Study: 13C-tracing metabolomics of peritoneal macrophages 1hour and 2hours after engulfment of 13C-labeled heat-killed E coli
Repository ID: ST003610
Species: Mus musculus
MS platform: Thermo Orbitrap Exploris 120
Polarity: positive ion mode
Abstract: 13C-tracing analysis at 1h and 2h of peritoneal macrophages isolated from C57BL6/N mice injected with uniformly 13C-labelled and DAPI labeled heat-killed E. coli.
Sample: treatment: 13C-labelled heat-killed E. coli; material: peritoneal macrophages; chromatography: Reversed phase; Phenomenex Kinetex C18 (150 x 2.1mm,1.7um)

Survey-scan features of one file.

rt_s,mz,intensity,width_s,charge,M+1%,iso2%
111,239.111,6.1e4,1,-,-,-
111,209.201,6.0e4,3,-,-,-
111,112.967,5.1e4,9,-,-,-
111,289.157,4.9e4,5,-,-,-
111,197.001,4.8e4,4,-,-,-
111,165.091,4.8e4,4,-,-,-
112,115.076,6.9e5,2,-,-,-
112,68.994,4.6e5,5,-,-,-
112,90.007,3.2e5,9,-,-,-
112,91.505,3.0e5,7,-,-,-
112,178.991,2.6e5,11,-,-,-
112,171.149,2.1e5,22,-,-,-
112,355.876,8.1e4,6,-,-,-
112,133.975,7.6e4,4,-,-,-
112,170.961,7.6e4,6,-,-,-
112,142.123,5.3e4,3,-,-,-
112,199.169,4.7e5,3,1,16,-
112,115.964,4.7e5,2,-,-,-
112,239.162,1.7e5,2,-,-,-
112,330.675,1.5e5,7,-,-,-
112,229.141,8.5e4,4,-,-,-
112,129.536,7.6e4,5,-,-,-
112,252.973,7.1e4,10,-,-,-
112,330.916,6.8e4,9,-,-,-
112,184.115,5.7e4,2,-,-,-
112,339.141,5.4e4,3,-,-,-
112,325.227,5.2e4,2,-,-,-
112,135.970,4.5e4,4,-,-,-
112,114.073,6.9e5,7,1,5,-
112,246.243,3.7e5,2,1,16,-
112,345.227,3.0e5,3,1,24,-
112,183.988,2.9e5,9,-,-,-
112,328.915,2.7e5,8,-,-,-
112,310.664,2.3e5,6,-,-,-
112,502.293,1.9e5,4,-,-,-
112,186.149,1.2e5,2,-,-,-
112,140.996,1.1e5,11,-,-,-
112,208.131,9.7e4,2,-,-,-
112,187.133,9.6e4,2,-,-,-
112,309.206,7.3e4,5,-,-,-
112,185.983,6.4e4,7,-,-,-
112,399.147,5.9e4,3,-,-,-
112,211.133,5.7e4,2,-,-,-
112,251.125,4.7e4,2,-,-,-
113,297.056,5.5e4,1,-,-,-
113,181.159,5.0e4,7,-,-,-
113,320.887,4.7e4,7,-,-,-
113,90.507,9.2e5,8,-,-,-
113,130.533,8.6e5,11,-,-,-
113,127.112,7.2e5,1,-,-,-
113,403.233,6.2e5,15,1,27,-
113,184.485,1.7e5,12,-,-,-
113,109.524,1.7e5,9,-,-,-
113,138.995,1.2e5,9,-,-,-
113,207.186,9.3e4,5,-,-,-
113,289.649,6.7e4,7,-,-,-
113,185.115,7.8e5,2,1,8,-
113,156.991,6.9e5,7,-,-,-
113,132.531,4.5e5,13,-,-,-
113,163.133,4.4e5,2,1,9,-
113,181.996,1.4e5,2,-,-,-
113,154.994,1.0e5,2,-,-,-
113,224.988,1.0e5,31,-,-,-
113,107.071,7.7e4,2,-,-,-
113,309.227,7.3e4,2,-,-,-
113,91.009,6.5e4,5,-,-,-
113,119.514,6.1e4,7,-,-,-
113,202.016,6.1e4,3,-,-,-
113,92.504,6.1e4,6,-,-,-
113,331.209,5.8e4,1,-,-,-
113,243.195,5.6e4,3,-,-,-
113,481.982,5.4e4,6,-,-,-
113,503.296,4.9e4,4,-,-,-
113,111.522,8.8e5,13,-,-,-
113,91.505,3.4e5,7,-,-,-
113,145.122,2.9e5,2,-,-,-
113,158.986,2.8e5,11,-,-,-
113,109.522,2.6e5,23,-,-,-
113,132.035,1.3e5,8,-,-,-
113,165.991,1.0e5,12,-,-,-
113,163.991,8.1e4,8,-,-,-
113,167.107,7.2e4,8,-,-,-
113,78.999,6.0e4,4,-,-,-
113,360.124,5.8e4,4,-,-,-
113,172.991,5.1e4,5,-,-,-
113,143.981,4.9e4,9,-,-,-
113,183.982,4.7e4,3,-,-,-
113,227.128,4.5e4,4,-,-,-
113,182.990,4.5e4,2,-,-,-
114,184.986,9.4e5,14,1,8,44
114,90.507,8.4e5,1,-,-,-
114,310.162,5.5e5,7,1,16,-
114,119.014,3.9e5,13,-,-,-
114,111.519,3.7e5,12,-,-,-
114,141.983,2.1e5,12,-,-,-
114,207.159,1.4e5,2,-,-,-
114,213.983,1.2e5,9,-,-,-
114,98.014,1.2e5,5,-,-,-
114,212.165,1.1e5,2,-,-,-
114,119.029,9.3e4,2,-,-,-
114,230.175,8.4e4,2,-,-,-
114,331.248,8.4e4,3,-,-,-
114,289.889,7.8e4,7,-,-,-
114,188.979,6.0e4,9,-,-,-
114,98.016,5.7e4,2,-,-,-
114,179.107,5.5e4,8,-,-,-
114,313.929,5.2e4,9,-,-,-
114,80.037,4.6e4,4,-,-,-
114,113.017,5.7e5,12,-,-,-
114,115.964,4.2e5,4,-,-,-
114,130.522,3.7e5,12,-,-,-
114,112.520,3.5e5,9,-,-,-
114,279.019,1.4e5,2,-,-,-
114,181.996,1.3e5,2,-,-,-
114,209.013,1.2e5,9,-,-,-
114,222.606,9.1e4,2,-,-,-
114,184.001,7.9e4,9,-,-,-
114,142.991,5.3e4,9,-,-,-
114,237.992,5.1e4,1,-,-,-
114,133.033,5.0e4,2,-,-,-
114,166.112,5.0e4,1,-,-,-
114,221.190,4.5e4,3,-,-,-
114,367.209,3.6e5,2,1,16,-
114,327.217,3.5e5,2,1,27,-
114,207.018,3.0e5,11,-,-,-
114,349.258,1.9e5,3,1,30,-
114,281.651,9.9e4,5,-,-,-
114,143.959,8.2e4,3,-,-,-
114,269.211,7.1e4,13,-,-,-
114,120.526,5.1e4,3,-,-,-
114,251.162,4.7e4,5,-,-,-
114,173.959,4.6e4,2,-,-,-
114,131.534,1.0e6,12,-,-,-
114,90.507,8.8e5,6,-,-,-
114,139.988,5.4e5,12,-,-,-
114,482.361,2.0e5,7,-,-,-
114,183.078,1.1e5,2,-,-,-
114,108.023,1.0e5,4,-,-,-
114,550.387,6.8e4,11,-,-,-
114,371.240,6.8e4,2,-,-,-
114,233.078,6.5e4,2,-,-,-
114,250.973,5.1e4,6,-,-,-
115,268.063,1.5e5,2,-,-,-
115,213.185,1.2e5,5,-,-,-
115,219.195,9.9e4,3,-,-,-
115,624.296,7.3e4,8,1,41,-
115,113.518,6.9e4,4,-,-,-
115,411.304,6.7e4,6,-,-,-
115,614.267,4.9e4,9,-,-,-
115,114.017,1.5e5,6,-,-,-
115,434.305,1.1e5,15,-,-,-
115,183.138,8.9e4,6,-,-,-
115,331.675,6.8e4,9,-,-,-
115,335.106,3.4e5,2,1,15,-
115,508.376,2.6e5,12,-,-,-
115,222.146,2.5e5,2,-,-,-
115,160.043,1.7e5,2,-,-,-
115,205.017,1.6e5,12,-,-,-
115,176.071,1.1e5,2,-,-,-
115,216.196,7.3e4,2,-,-,-
115,353.146,6.6e4,1,-,-,-
115,236.043,6.1e4,2,-,-,-
115,357.088,5.8e4,2,-,-,-
115,318.191,5.8e4,3,-,-,-
116,200.165,3.6e5,2,1,14,-
116,295.152,8.3e4,3,-,-,-
116,354.932,7.7e4,21,-,-,-
116,312.160,5.0e4,6,-,-,-
116,104.107,4.6e4,7,-,-,-
116,133.530,7.1e4,10,-,-,-
116,133.033,5.9e4,3,-,-,-
116,483.364,5.6e4,9,-,-,-
116,226.180,4.6e5,2,1,14,-
116,244.191,4.3e5,2,1,15,-
116,266.173,1.6e5,2,-,-,-
116,367.173,7.8e4,4,-,-,-
116,200.237,7.4e4,3,-,-,-
116,226.012,6.0e4,9,-,-,-
116,371.316,5.9e4,11,-,-,-
116,135.081,5.7e4,4,-,-,-
116,362.217,5.7e4,4,-,-,-
116,229.216,4.7e4,2,-,-,-
116,175.169,1.1e5,2,-,-,-
116,199.130,7.4e4,2,-,-,-
116,271.274,6.2e4,2,-,-,-
116,315.134,5.9e4,2,-,-,-
116,143.107,5.3e4,9,-,-,-
116,157.159,4.9e4,1,-,-,-
117,99.513,1.3e6,2,-,-,-
117,387.274,1.1e6,2,1,23,2
117,405.285,8.7e5,2,1,21,-
117,290.269,1.6e5,2,-,-,-
117,250.619,1.6e5,2,-,-,-
117,369.264,1.5e5,2,1,25,-
117,230.106,1.5e5,2,-,-,-
117,450.343,1.4e5,2,-,-,-
117,429.272,1.3e5,2,-,-,-
117,311.222,5.8e4,11,-,-,-
117,176.952,5.7e4,7,-,-,-
117,181.122,5.3e4,12,-,-,-
117,316.285,5.1e4,5,-,-,-
117,422.311,5.2e5,2,1,21,-
117,230.248,3.1e5,1,1,18,-
117,182.962,6.3e4,29,-,-,-
117,301.285,5.0e4,1,-,-,-
117,245.211,1.9e5,4,1,16,-
117,186.131,1.8e5,11,-,-,-
117,251.619,6.8e4,2,-,-,-
117,434.807,6.0e4,6,2,82,-
117,331.177,5.3e4,6,-,-,-
117,209.946,4.5e4,15,-,-,-
117,174.957,1.6e5,11,-,-,-
117,272.258,1.0e5,2,-,-,-
117,293.211,4.8e4,12,-,-,-
118,216.141,2.1e5,9,-,-,-
118,186.222,8.9e4,2,-,-,-
118,288.253,5.5e4,1,-,-,-
118,227.201,3.4e5,4,1,15,-
118,372.293,1.1e5,14,-,-,-
118,267.193,1.1e5,3,-,-,-
118,271.227,5.3e4,8,-,-,-
118,215.164,1.3e5,2,-,-,-
118,179.143,7.5e4,3,-,-,-
118,99.081,5.7e4,4,-,-,-
118,240.232,5.0e4,1,-,-,-
119,214.180,9.2e5,2,1,13,-
119,236.162,7.5e5,2,1,12,-
119,343.296,6.3e5,2,1,20,-
119,365.278,1.5e5,2,1,22,-
119,197.154,1.2e5,6,-,-,-
119,288.290,6.6e4,2,-,-,-
119,367.991,6.5e4,12,-,-,-
119,131.022,4.6e4,9,-,-,-
119,429.217,1.3e5,1,-,-,-
119,334.186,5.0e4,2,-,-,-
119,163.112,4.2e5,2,1,12,-
119,166.086,2.2e5,2,-,-,-
119,298.274,1.4e5,2,-,-,-
119,227.164,8.8e4,2,-,-,-
119,346.259,6.6e4,6,-,-,-
119,381.188,5.8e4,5,-,-,-
119,430.748,5.6e4,7,-,-,-
119,410.238,4.7e4,2,-,-,-
119,442.338,4.6e4,2,-,-,-
119,258.279,4.6e4,1,-,-,-
119,246.152,4.6e4,2,-,-,-
119,311.147,5.2e4,6,-,-,-
119,443.126,5.1e4,2,-,-,-
119,244.263,4.6e4,2,-,-,-
120,546.353,3.3e5,10,-,-,-
120,213.600,3.2e5,2,2,21,-
120,230.248,3.0e5,2,1,15,-
120,277.128,2.2e5,1,-,-,-
120,426.194,1.4e5,2,-,-,-
120,277.216,1.4e5,2,-,-,-
120,234.114,1.4e5,2,-,-,-
120,235.114,9.6e4,2,-,-,-
120,214.601,8.3e4,1,-,-,-
120,426.171,7.4e4,2,-,-,-
120,327.216,4.9e4,2,-,-,-
120,249.221,4.7e4,6,-,-,-
120,203.091,4.6e4,1,-,-,-
120,441.246,4.5e4,3,-,-,-
120,387.274,9.5e5,2,-,-,-
120,313.237,9.0e5,2,1,19,-
120,299.110,3.9e5,2,1,13,-
120,348.274,1.4e5,2,-,-,-
120,375.212,1.3e5,2,-,-,-
120,322.186,1.2e5,2,-,-,-
120,385.167,1.1e5,2,-,-,-
120,185.117,9.1e4,2,-,-,-
120,376.306,8.7e4,2,-,-,-
120,428.194,8.7e4,2,-,-,-
120,223.133,8.5e4,2,-,-,-
120,509.380,7.8e4,11,-,-,-
120,195.138,7.2e4,6,-,-,-
120,421.144,7.2e4,2,-,-,-
120,311.222,6.1e4,2,-,-,-
120,364.269,5.9e4,8,-,-,-
120,211.133,5.7e4,12,-,-,-
120,411.188,5.4e4,3,-,-,-
120,223.988,7.4e5,37,-,-,-
120,450.343,1.5e5,2,-,-,-
120,369.263,1.3e5,2,-,-,-
120,327.141,1.2e5,2,-,-,-
120,230.106,9.6e4,1,-,-,-
120,369.204,6.9e4,1,-,-,-
120,235.130,5.8e4,3,-,-,-
120,383.204,5.1e4,7,-,-,-
120,443.241,1.0e5,2,-,-,-
120,341.157,5.5e4,3,-,-,-
121,547.357,1.1e5,8,-,-,-
121,369.225,1.0e5,9,-,-,-
121,241.216,7.8e4,5,-,-,-
121,494.361,7.8e4,13,-,-,-
121,393.298,6.8e4,7,-,-,-
121,136.022,6.8e4,2,-,-,-
121,293.172,5.1e4,4,-,-,-
121,526.314,1.1e5,13,-,-,-
121,155.143,1.0e5,7,-,-,-
121,385.183,1.0e5,3,-,-,-
121,318.300,9.5e4,2,-,-,-
121,183.988,6.3e4,4,-,-,-
121,225.185,4.9e4,17,-,-,-
121,357.239,4.5e4,5,-,-,-
121,272.258,5.8e5,2,1,18,-
121,302.305,4.5e5,2,1,19,-
121,261.110,1.9e5,2,-,-,-
121,69.070,1.2e5,1,-,-,-
121,294.240,1.0e5,2,-,-,-
121,349.199,5.5e4,9,-,-,-
121,309.131,5.1e4,1,-,-,-
121,365.193,5.0e4,12,-,-,-
121,397.325,1.8e5,9,-,-,-
121,211.169,8.3e4,8,-,-,-
121,143.143,8.3e4,2,-,-,-
122,351.214,1.5e5,8,-,-,-
122,273.254,6.2e4,1,-,-,-
122,265.177,5.6e4,5,-,-,-
122,193.159,5.5e4,2,-,-,-
122,68.576,1.1e5,4,-,-,-
122,258.279,9.4e4,3,-,-,-
122,426.218,4.6e4,12,-,-,-
122,670.184,4.6e4,5,-,-,-
122,213.146,1.1e6,2,1,10,-
122,191.164,1.4e5,2,-,-,-
122,615.185,1.4e5,5,-,-,-
122,416.337,9.6e4,2,-,-,-
122,270.316,9.4e4,2,-,-,-
122,317.093,4.6e4,4,-,-,-
123,300.290,7.9e5,2,1,19,-
123,282.279,2.1e5,2,1,22,-
123,674.136,7.7e4,6,1,46,34
123,68.464,3.0e5,5,-,-,-
123,657.204,2.5e5,5,1,43,15
123,372.311,2.2e5,2,1,24,-
123,223.064,2.2e5,2,-,-,-
123,328.601,1.1e5,6,2,54,-
123,707.150,7.8e4,5,-,-,-
123,409.162,1.3e6,2,1,23,3
123,684.165,7.1e5,5,1,38,8
123,387.180,6.1e5,2,1,25,-
123,404.207,5.0e5,2,1,26,-
123,614.182,3.9e5,5,-,-,-
123,301.075,2.9e5,2,1,20,-
123,425.136,1.9e5,2,-,-,-
123,221.117,7.6e4,2,-,-,-
123,374.327,6.7e4,2,-,-,-
123,340.357,6.3e4,5,-,-,-
123,455.218,5.3e4,1,-,-,-
123,682.169,5.1e4,5,-,-,-
123,135.081,4.7e4,2,-,-,-
123,279.093,1.1e6,2,1,20,-
123,308.088,9.9e4,7,2,40,-
123,210.185,7.0e4,2,-,-,-
123,894.263,5.5e4,1,-,-,-
123,185.190,5.3e4,2,-,-,-
124,151.075,2.1e5,2,-,-,-
124,203.201,1.3e5,2,-,-,-
124,213.600,1.2e5,1,-,-,-
124,669.181,1.0e5,5,-,-,-
124,411.189,9.1e4,2,-,-,-
124,185.154,8.1e4,2,-,-,-
124,739.403,5.8e4,1,-,-,-
124,443.199,5.0e4,2,-,-,-
124,313.237,1.1e6,2,1,21,-
124,375.212,2.5e5,2,1,18,-
124,385.167,1.6e5,2,-,-,-
124,277.216,1.4e5,2,-,-,-
124,192.138,1.4e5,1,-,-,-
124,376.306,1.3e5,2,-,-,-
124,369.204,1.2e5,2,-,-,-
124,348.274,1.1e5,2,-,-,-
124,705.453,8.7e4,1,-,-,-
124,112.520,8.5e4,4,-,-,-
124,185.117,7.4e4,2,-,-,-
124,433.170,5.7e4,2,-,-,-
124,426.170,5.4e4,1,-,-,-
124,946.418,5.2e4,1,-,-,-
124,623.388,5.2e4,2,-,-,-
124,470.309,4.9e4,1,-,-,-
124,661.175,4.8e4,5,-,-,-
124,767.435,1.5e5,1,-,-,-
124,706.147,1.5e5,6,-,-,-
124,398.328,1.1e5,2,-,-,-
124,703.508,6.0e4,5,2,86,-
124,304.300,7.8e5,2,1,24,-
124,342.373,1.0e5,4,-,-,-
124,601.375,7.2e4,2,-,-,-
124,323.183,6.8e4,3,-,-,-
124,399.349,5.6e4,8,-,-,-
124,249.146,5.2e4,4,-,-,-
124,243.196,5.2e4,3,-,-,-
124,307.188,4.8e4,7,-,-,-
125,255.232,1.3e5,5,-,-,-
125,580.272,1.2e5,2,-,-,-
125,579.361,9.1e4,2,2,69,-
125,448.342,8.9e4,1,-,-,-
125,225.148,7.8e4,2,-,-,-
125,140.068,7.7e4,8,-,-,-
